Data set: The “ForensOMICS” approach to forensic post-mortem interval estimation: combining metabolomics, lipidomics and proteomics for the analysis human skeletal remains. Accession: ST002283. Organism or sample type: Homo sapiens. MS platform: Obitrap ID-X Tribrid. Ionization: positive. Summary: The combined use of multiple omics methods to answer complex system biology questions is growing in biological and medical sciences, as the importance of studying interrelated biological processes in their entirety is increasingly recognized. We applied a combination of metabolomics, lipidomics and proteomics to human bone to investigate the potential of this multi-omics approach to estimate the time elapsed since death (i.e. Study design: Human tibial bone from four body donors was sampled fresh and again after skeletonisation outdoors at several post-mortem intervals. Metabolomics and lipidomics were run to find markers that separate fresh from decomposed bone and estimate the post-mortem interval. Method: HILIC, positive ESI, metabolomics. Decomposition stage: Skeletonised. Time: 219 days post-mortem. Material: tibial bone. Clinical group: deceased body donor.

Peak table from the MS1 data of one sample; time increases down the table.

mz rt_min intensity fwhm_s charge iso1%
552.6843 11.16 3.0e4 17 - -
275.9917 11.18 4.9e4 6 - -
442.0393 11.19 1.4e5 7 1 18
760.1304 11.19 1.3e5 7 - -
445.0476 11.19 5.5e4 6 - -
325.1118 11.20 1.6e5 5 1 18
775.2062 11.20 9.7e4 7 1 31
769.1893 11.20 9.3e4 6 1 41
685.2373 11.20 7.1e4 5 1 39
401.2611 11.20 5.2e4 6 - -
388.1809 11.20 4.9e4 6 - -
491.3726 11.20 4.6e4 4 - -
791.1713 11.20 3.8e4 7 - -
609.2493 11.20 3.6e4 6 - -
261.1301 11.20 3.5e4 21 - -
437.0605 11.20 3.4e4 7 - -
723.1846 11.20 3.0e4 6 - -
173.4595 11.21 5.8e4 10 - -
704.2108 11.21 2.8e4 4 2 79
449.0570 11.23 5.8e4 9 - -
409.2188 11.23 2.9e4 3 - -
501.0792 11.24 4.1e4 3 - -
495.0620 11.24 3.5e4 9 - -
517.0438 11.24 3.2e4 5 - -
799.5549 11.25 4.8e4 3 - -
274.2732 11.25 4.0e4 141 - -
173.4619 11.25 4.0e4 10 - -
371.2271 11.25 3.2e4 10 - -
665.9194 11.25 2.8e4 10 - -
284.2059 11.30 4.3e4 14 - -
372.2588 11.30 4.1e4 21 - -
578.0765 11.30 4.0e4 2 - -
592.7523 11.30 3.2e4 6 - -
215.4900 11.30 2.8e4 6 - -
143.0811 11.32 4.3e4 9 - -
857.5969 11.36 3.3e4 5 - -
343.8744 11.41 4.1e4 67 - -
275.1342 11.42 5.1e4 6 - -
411.8618 11.45 3.1e4 23 - -
293.8973 11.48 2.8e4 19 - -
139.9874 11.49 6.2e4 10 - -
186.9804 11.49 4.7e4 8 - -
141.9829 11.49 2.8e4 9 - -
184.9850 11.50 1.2e5 32 - -
303.8828 11.50 8.2e4 20 - -
494.8107 11.50 6.9e4 6 - -
143.9585 11.50 4.3e4 21 - -
306.8920 11.50 3.6e4 8 - -
281.9037 11.51 5.6e4 26 - -
173.4617 11.51 3.9e4 3 - -
161.9690 11.51 3.8e4 36 - -
316.9132 11.51 2.8e4 15 - -
118.0858 11.52 2.1e5 6 - -
276.1182 11.58 1.3e5 6 - -
298.1000 11.59 4.2e4 5 - -
295.0949 11.61 7.3e4 6 1 20
601.3401 11.61 3.8e4 4 - -
118.0858 11.66 2.0e5 10 - -
810.3976 11.67 2.7e4 3 - -
288.9210 11.72 1.2e5 66 - -
226.9508 11.72 7.2e4 42 - -
220.9339 11.73 1.0e5 70 - -
130.1586 11.78 2.1e5 5 - -
384.1497 11.78 8.7e4 5 1 14
406.1313 11.78 6.8e4 5 - -
403.1930 11.81 1.1e5 6 1 17
425.1749 11.81 3.0e4 5 - -
118.0858 11.84 1.8e5 16 - -
175.1184 11.84 1.2e5 6 - -
130.1586 11.87 2.0e5 8 - -
121.9657 11.87 6.7e4 154 - -
152.9466 11.87 5.3e4 42 - -
349.8914 11.87 4.1e4 2 - -
641.1216 11.91 5.4e4 5 - -
130.1586 11.97 1.8e5 22 - -
356.9087 12.01 3.6e4 53 - -
418.8792 12.02 3.1e4 23 - -
440.3209 12.02 2.8e4 8 - -
282.9042 12.12 4.9e4 48 - -
118.0858 12.14 1.5e5 3 - -
350.8918 12.15 4.3e4 38 - -
118.0858 12.17 1.8e5 8 - -
835.5834 12.17 2.8e4 5 - -
777.5415 12.18 3.7e4 2 - -
596.3764 12.18 2.9e4 6 - -
347.2793 12.18 2.8e4 9 - -
602.4406 12.18 2.8e4 2 - -
173.4618 12.21 3.1e4 8 - -
232.1397 12.22 3.4e4 5 - -
130.1586 12.33 2.0e5 9 - -
118.0858 12.33 1.6e5 6 - -
601.9399 12.33 5.9e4 3 - -
548.3912 12.33 3.8e4 2 - -
141.9581 12.33 3.4e4 3 - -
836.0850 12.33 3.2e4 3 - -
504.3366 12.33 3.2e4 3 - -
525.2871 12.33 3.0e4 3 - -
731.4555 12.33 2.8e4 5 - -
581.7013 12.33 2.7e4 5 - -
522.2013 12.38 2.1e5 5 1 21
